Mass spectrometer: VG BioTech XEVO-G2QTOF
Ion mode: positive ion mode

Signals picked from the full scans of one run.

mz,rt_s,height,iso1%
438.380,665,2.1e3,-
614.479,665,8.7e2,39
279.094,666,8.4e2,-
570.458,666,1.0e3,51
146.981,666,1.7e3,-
438.373,667,9.8e2,-
438.379,668,1.1e3,-
422.384,668,1.9e3,30
338.343,671,1.2e3,-
599.410,671,1.6e3,56
621.271,671,3.0e4,45
1241.531,672,5.4e3,84
256.264,672,1.9e3,16
1243.527,672,1.6e3,-
620.264,672,2.6e3,-
270.280,673,4.2e3,22
810.537,674,1.0e3,-
838.571,674,1.0e3,-
536.165,674,8.4e2,-
282.279,674,1.4e4,22
381.243,676,8.8e2,27
593.276,676,2.3e3,38
599.412,677,1.4e3,-
599.409,681,2.2e3,47
381.242,681,8.6e2,-
406.327,684,8.9e2,-
384.347,684,2.6e3,-
338.342,684,9.1e3,27
406.331,684,9.3e2,26
599.409,687,2.0e3,52
600.411,687,8.8e2,-
384.346,688,9.5e2,27
229.142,689,1.2e3,-
606.283,690,7.6e3,-
639.285,691,9.3e2,-
639.279,692,1.9e3,-
622.275,692,1.8e3,-
623.282,692,1.3e3,28
607.290,692,9.0e4,42
1212.565,692,1.0e3,-
655.275,692,3.3e3,42
1213.569,692,1.1e4,84
651.280,692,2.4e3,37
638.270,692,8.5e2,-
310.310,696,1.6e3,31
284.295,697,1.7e3,-
273.165,698,1.2e3,-
101.072,700,1.0e3,-
149.024,701,4.4e3,-
392.288,701,2.2e3,-
279.160,701,1.5e3,-
391.284,701,7.3e3,-
167.035,701,1.9e3,21
413.266,701,1.7e3,-
371.315,703,1.6e3,15
393.298,703,1.1e3,-
273.168,704,1.3e3,-
229.142,705,1.4e3,-
770.492,706,8.4e2,-
766.517,707,1.2e3,-
585.451,707,4.8e3,-
792.561,707,2.1e3,53
769.488,707,1.6e3,-
764.531,707,3.2e3,-
834.568,707,1.3e3,52
738.483,707,8.9e2,-
586.456,707,1.8e3,26
848.588,707,1.0e3,52
785.464,707,9.3e2,-
765.534,707,1.9e3,-
834.578,708,1.2e3,-
738.473,708,8.6e2,-
793.570,708,8.3e2,-
764.516,709,8.4e2,53
273.168,718,1.4e3,-
99.093,721,8.4e2,15
207.160,723,8.6e2,-
279.095,725,9.2e2,-
228.198,725,9.5e2,19
338.343,725,1.5e4,27
611.187,739,1.1e3,-
610.186,740,1.9e3,-
273.168,744,1.3e3,-
273.169,746,1.3e3,-
101.072,750,9.1e2,-
229.142,750,1.6e3,-
273.164,752,8.7e2,-
273.168,753,9.9e2,24
182.191,753,8.4e2,-
130.160,754,9.3e2,-
103.132,754,8.5e2,-
232.013,754,1.2e3,-
103.957,755,3.1e3,-
102.129,755,1.0e4,-
105.955,755,1.5e3,-
234.014,755,9.1e2,-
204.020,755,8.4e2,-
144.983,755,2.1e4,-
146.981,755,1.1e4,-
232.016,756,1.9e3,-
145.986,756,1.4e3,-
102.092,758,8.5e2,-
215.127,765,1.1e3,-
273.168,766,1.8e3,21
229.142,766,3.4e3,-
88.077,766,1.1e3,-
284.912,767,5.7e3,21
243.885,767,2.6e3,23
101.072,767,8.4e2,-
184.986,767,8.3e4,7
140.996,767,2.6e4,3
139.989,767,2.6e4,-
143.960,767,1.6e4,-
141.984,767,1.1e4,-
145.955,767,7.0e3,9
188.980,767,5.0e3,5
99.970,767,2.8e3,-
365.106,767,2.8e3,15
131.535,767,2.4e3,-
125.973,767,2.3e3,-
114.017,767,1.8e3,-
954.613,767,1.5e3,34
158.098,767,1.2e3,-
182.022,767,1.1e3,-
101.965,767,1.1e3,-
975.539,767,1.0e3,-
217.997,767,1.0e3,-
960.588,767,9.4e2,-
932.527,767,8.6e2,-
959.570,767,4.1e3,50
116.072,767,2.3e3,-
931.536,767,1.8e3,66
445.049,767,9.4e2,-
343.926,767,1.3e3,-
613.481,767,1.8e3,26
483.245,767,1.6e3,-
178.991,767,1.4e3,-
585.453,767,1.3e3,36
223.989,767,6.1e3,20
182.962,767,4.7e3,18
302.898,767,2.1e3,24
335.152,767,1.8e3,28
313.907,767,1.1e3,-
354.933,767,9.2e2,-
565.273,767,8.6e2,51
659.365,767,1.4e3,38
564.269,767,1.2e3,-
291.890,767,4.0e3,7
497.259,767,3.3e3,69
181.990,767,1.5e3,-
92.005,767,1.1e3,-
484.241,767,1.0e3,41
90.507,768,1.6e4,-
295.887,768,1.6e3,-
167.013,768,1.4e3,-
138.980,768,9.8e2,-
113.519,768,8.6e2,-
111.021,768,9.3e4,-
112.019,768,3.8e4,-
111.522,768,1.2e4,-
112.520,768,6.5e3,-
98.962,768,1.3e3,-
109.523,768,1.2e3,-
158.987,768,9.2e2,-
89.009,768,8.8e2,-
250.864,768,8.4e2,-
91.504,768,6.8e3,-
115.965,768,1.8e3,-
256.917,768,1.4e3,22
92.504,768,1.2e3,-
113.018,768,6.4e3,-
91.008,768,1.8e3,-
100.511,768,9.4e2,-
295.883,768,8.4e2,-
99.513,768,2.1e3,-
137.965,768,1.3e3,-
132.532,768,1.1e3,-
102.035,768,9.3e2,-
306.894,768,9.3e2,-
153.960,768,8.9e2,-
156.991,768,2.4e3,-
575.504,768,1.7e3,-
125.986,768,8.4e2,-
154.967,768,1.4e3,-
299.891,769,1.0e3,-
158.003,769,1.5e3,-
144.983,769,1.3e3,-
149.988,769,9.8e2,-
195.994,770,1.6e3,-
126.973,771,1.5e3,-
153.983,772,8.4e2,-
90.008,773,8.7e2,-
299.891,773,9.1e2,-
299.888,773,8.9e2,-
110.021,773,1.6e4,-
109.023,774,1.2e3,-
154.991,774,4.3e3,10
110.522,774,2.3e3,-
90.009,774,9.4e2,-
172.957,775,1.1e3,-
274.858,775,1.1e3,-
354.838,775,8.3e2,-
258.887,775,4.4e3,-
259.887,775,8.6e2,-
213.890,776,1.3e3,-
201.977,776,1.1e3,-
282.911,776,5.1e3,-
254.915,776,2.6e3,-
165.984,776,1.6e3,-
241.885,776,8.8e3,-
286.882,776,1.0e3,-
341.811,776,9.3e2,-
256.917,776,8.3e2,-
253.909,776,2.3e3,-
239.890,776,1.2e3,-
243.888,776,1.0e3,-
353.834,776,8.6e2,-
242.886,776,1.7e3,-
283.912,776,1.3e3,-
170.470,776,9.5e2,-
370.836,777,8.3e2,-
169.978,777,3.4e3,-
109.023,777,1.1e3,-
111.985,778,1.7e3,-
186.957,778,8.8e3,-
156.967,778,2.5e3,7
165.985,778,8.6e2,-
158.962,778,3.3e4,-
170.470,778,9.1e2,-
90.008,778,9.4e2,-
170.471,778,8.5e2,-
187.960,779,8.8e2,-
199.989,779,3.1e3,-
275.890,779,1.7e3,-
130.967,780,1.5e4,6
113.964,780,7.0e3,-
171.994,780,6.0e3,-
137.988,780,3.4e3,-
98.513,780,2.8e3,-
159.964,780,2.6e3,-
304.891,780,9.6e2,-
141.959,780,1.7e4,-
182.986,780,1.0e4,11
89.507,780,6.7e3,-
97.969,780,1.8e3,-
206.435,780,9.9e2,-
287.889,780,9.0e2,-
303.884,780,2.8e3,-
494.813,780,1.2e3,-
114.972,780,9.4e2,-
112.957,781,1.1e3,-
128.972,781,1.0e3,-
276.898,781,9.4e2,-
147.971,781,3.9e3,9
96.962,781,3.5e3,-
142.962,781,1.5e3,-
149.957,781,1.1e3,-
453.785,781,1.5e3,15
304.891,782,1.0e3,-
114.969,782,9.6e2,-
139.964,782,1.4e3,16
128.952,782,5.5e3,-
287.891,782,8.3e2,13
408.788,784,1.0e3,-
110.522,784,1.1e3,-
114.972,784,1.0e3,-
143.960,785,1.0e3,-
287.891,785,8.6e2,-
182.964,786,1.1e3,-
276.897,786,8.7e2,-
275.890,786,8.8e2,-
114.971,788,1.0e3,-
182.961,789,8.5e2,-
182.964,792,1.0e3,-
142.962,792,1.1e3,-
111.022,796,9.7e2,-
159.966,798,1.5e3,-
145.930,801,1.8e3,-
159.967,803,1.3e3,-
143.960,808,1.2e3,-
159.969,815,8.7e2,-
135.946,816,3.1e3,-
163.941,818,1.8e3,-
117.936,818,1.5e3,-
159.967,819,8.6e2,10
159.969,823,1.0e3,6
118.943,823,1.6e3,-
159.968,832,8.6e2,-
145.931,847,9.4e2,-
117.936,852,1.1e3,-
117.936,862,1.1e3,-
